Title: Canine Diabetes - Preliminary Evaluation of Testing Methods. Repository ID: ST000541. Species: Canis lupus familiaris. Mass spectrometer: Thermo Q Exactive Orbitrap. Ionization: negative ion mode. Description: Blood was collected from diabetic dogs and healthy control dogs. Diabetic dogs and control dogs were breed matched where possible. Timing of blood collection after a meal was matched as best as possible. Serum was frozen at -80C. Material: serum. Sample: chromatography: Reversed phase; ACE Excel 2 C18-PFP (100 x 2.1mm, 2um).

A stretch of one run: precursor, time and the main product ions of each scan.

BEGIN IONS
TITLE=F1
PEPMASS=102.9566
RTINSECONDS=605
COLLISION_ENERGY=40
50.618 15
59.013 100
74.961 67
97.685 14
END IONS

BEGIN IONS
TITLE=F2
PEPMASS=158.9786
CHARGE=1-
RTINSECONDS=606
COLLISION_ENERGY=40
62.207 5
80.227 6
82.764 6
86.302 4
89.103 4
102.989 100
110.289 5
113.188 5
130.984 88
END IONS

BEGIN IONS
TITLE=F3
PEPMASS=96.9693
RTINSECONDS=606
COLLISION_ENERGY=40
78.959 100
96.969 17
END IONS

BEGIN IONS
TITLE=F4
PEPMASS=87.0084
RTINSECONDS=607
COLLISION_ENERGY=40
53.458 6
62.022 6
73.066 6
87.008 100
END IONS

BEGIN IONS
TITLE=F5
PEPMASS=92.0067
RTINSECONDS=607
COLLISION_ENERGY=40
50.003 1
65.014 100
END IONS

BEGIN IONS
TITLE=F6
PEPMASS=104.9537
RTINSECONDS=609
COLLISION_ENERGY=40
73.628 88
76.959 82
82.344 100
103.153 91
END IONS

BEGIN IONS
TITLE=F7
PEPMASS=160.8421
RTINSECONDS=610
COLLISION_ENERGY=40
59.013 11
73.029 26
85.029 10
100.922 5
104.987 6
131.036 6
132.981 12
160.842 100
END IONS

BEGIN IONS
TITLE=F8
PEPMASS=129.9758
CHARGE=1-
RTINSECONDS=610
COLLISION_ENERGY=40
61.988 100
65.014 5
92.087 6
119.972 3
END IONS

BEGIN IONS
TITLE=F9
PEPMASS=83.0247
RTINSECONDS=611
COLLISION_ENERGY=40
68.001 3
83.025 100
END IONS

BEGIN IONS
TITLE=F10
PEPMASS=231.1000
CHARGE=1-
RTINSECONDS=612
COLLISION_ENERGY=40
79.957 20
92.080 4
96.960 100
138.853 3
156.956 5
163.113 24
184.951 3
END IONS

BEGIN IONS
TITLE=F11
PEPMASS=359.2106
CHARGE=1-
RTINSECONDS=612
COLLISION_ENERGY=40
74.887 80
143.888 83
202.915 100
218.891 82
END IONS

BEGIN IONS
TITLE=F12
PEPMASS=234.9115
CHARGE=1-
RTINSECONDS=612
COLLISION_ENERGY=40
59.005 25
92.081 27
125.896 25
138.930 100
166.925 27
182.135 20
END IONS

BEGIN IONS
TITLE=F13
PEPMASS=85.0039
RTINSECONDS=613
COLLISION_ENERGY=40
57.993 7
64.888 1
85.004 100
END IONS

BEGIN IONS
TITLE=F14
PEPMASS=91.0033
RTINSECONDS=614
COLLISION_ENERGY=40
65.014 100
80.057 56
82.042 58
END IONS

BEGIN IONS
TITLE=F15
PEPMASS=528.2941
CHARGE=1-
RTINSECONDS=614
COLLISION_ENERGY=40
51.047 16
77.011 16
80.897 16
243.196 100
275.267 20
468.273 27
519.760 21
END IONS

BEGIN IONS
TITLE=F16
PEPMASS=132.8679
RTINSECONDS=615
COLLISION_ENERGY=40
66.789 2
68.004 2
76.628 2
96.970 4
112.326 2
132.868 100
END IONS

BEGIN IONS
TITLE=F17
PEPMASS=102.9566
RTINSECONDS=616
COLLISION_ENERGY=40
59.013 100
61.988 13
74.961 15
102.957 12
END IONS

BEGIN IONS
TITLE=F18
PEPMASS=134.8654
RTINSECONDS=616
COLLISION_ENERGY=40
65.014 1
106.991 1
131.937 1
134.866 100
END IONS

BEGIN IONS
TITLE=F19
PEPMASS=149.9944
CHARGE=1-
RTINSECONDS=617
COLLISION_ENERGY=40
70.605 77
74.288 69
82.954 100
128.729 68
END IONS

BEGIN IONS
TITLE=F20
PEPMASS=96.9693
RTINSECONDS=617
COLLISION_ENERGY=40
78.959 100
96.969 16
END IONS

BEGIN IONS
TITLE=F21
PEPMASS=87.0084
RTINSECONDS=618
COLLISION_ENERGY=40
67.879 6
77.919 7
82.912 7
87.008 100
END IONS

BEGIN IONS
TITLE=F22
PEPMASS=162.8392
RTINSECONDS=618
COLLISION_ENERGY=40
82.041 7
118.993 76
121.052 49
162.839 100
END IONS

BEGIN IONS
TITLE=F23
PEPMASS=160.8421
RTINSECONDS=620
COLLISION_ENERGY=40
59.013 19
71.013 6
73.029 23
85.029 6
104.986 8
160.842 100
END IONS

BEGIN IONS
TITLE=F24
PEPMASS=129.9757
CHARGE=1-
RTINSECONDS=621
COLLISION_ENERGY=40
61.988 100
65.014 10
89.014 3
94.860 3
END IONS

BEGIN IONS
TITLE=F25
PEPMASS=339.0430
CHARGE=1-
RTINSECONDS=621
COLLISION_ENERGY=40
79.957 4
92.088 5
96.960 100
149.114 3
194.997 4
209.086 97
339.044 7
END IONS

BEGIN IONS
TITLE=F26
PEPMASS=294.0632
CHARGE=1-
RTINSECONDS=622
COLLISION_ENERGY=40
71.050 9
72.920 10
96.960 85
136.932 15
209.086 100
END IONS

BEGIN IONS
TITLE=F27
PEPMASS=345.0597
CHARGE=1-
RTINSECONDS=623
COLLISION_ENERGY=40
60.287 6
80.682 6
96.960 70
101.727 6
209.086 100
328.249 7
END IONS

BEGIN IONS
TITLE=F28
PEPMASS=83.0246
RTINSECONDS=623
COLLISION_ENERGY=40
68.001 2
83.025 100
END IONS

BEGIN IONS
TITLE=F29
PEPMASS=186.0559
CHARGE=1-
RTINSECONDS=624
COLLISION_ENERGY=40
89.623 9
90.979 9
142.067 100
END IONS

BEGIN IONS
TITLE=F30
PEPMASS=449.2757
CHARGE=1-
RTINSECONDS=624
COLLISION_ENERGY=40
74.024 100
103.085 44
177.116 58
356.325 56
END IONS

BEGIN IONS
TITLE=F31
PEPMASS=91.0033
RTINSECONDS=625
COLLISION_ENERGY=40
65.014 100
END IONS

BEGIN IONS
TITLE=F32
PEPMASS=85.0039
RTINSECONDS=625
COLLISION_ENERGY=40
57.993 5
85.004 100
END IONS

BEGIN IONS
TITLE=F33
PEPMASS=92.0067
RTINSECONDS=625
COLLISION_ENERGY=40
50.003 1
64.006 1
65.014 100
74.877 1
END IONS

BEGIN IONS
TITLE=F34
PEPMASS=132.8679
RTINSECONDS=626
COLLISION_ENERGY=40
65.014 2
88.054 1
91.030 2
96.970 2
106.041 2
132.868 100
END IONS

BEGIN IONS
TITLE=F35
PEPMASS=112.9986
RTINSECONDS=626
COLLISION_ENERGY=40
68.995 100
84.990 2
END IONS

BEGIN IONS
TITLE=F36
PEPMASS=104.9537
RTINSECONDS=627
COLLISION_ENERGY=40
54.918 81
56.002 78
58.068 83
60.903 73
77.892 100
78.884 73
92.081 80
END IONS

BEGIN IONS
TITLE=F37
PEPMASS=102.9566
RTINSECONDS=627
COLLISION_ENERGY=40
59.013 100
61.988 17
62.620 9
69.230 9
74.962 35
84.765 9
END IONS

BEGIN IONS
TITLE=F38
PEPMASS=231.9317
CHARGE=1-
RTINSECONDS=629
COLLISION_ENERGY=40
60.020 24
90.112 27
92.087 34
99.926 100
136.933 63
END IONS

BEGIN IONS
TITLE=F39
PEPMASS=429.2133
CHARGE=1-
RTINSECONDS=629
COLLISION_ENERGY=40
62.995 74
64.838 71
65.628 60
68.267 78
73.763 72
92.945 100
100.209 70
108.048 73
126.498 74
186.305 81
END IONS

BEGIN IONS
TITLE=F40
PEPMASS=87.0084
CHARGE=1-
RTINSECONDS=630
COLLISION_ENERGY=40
86.980 7
87.008 100
END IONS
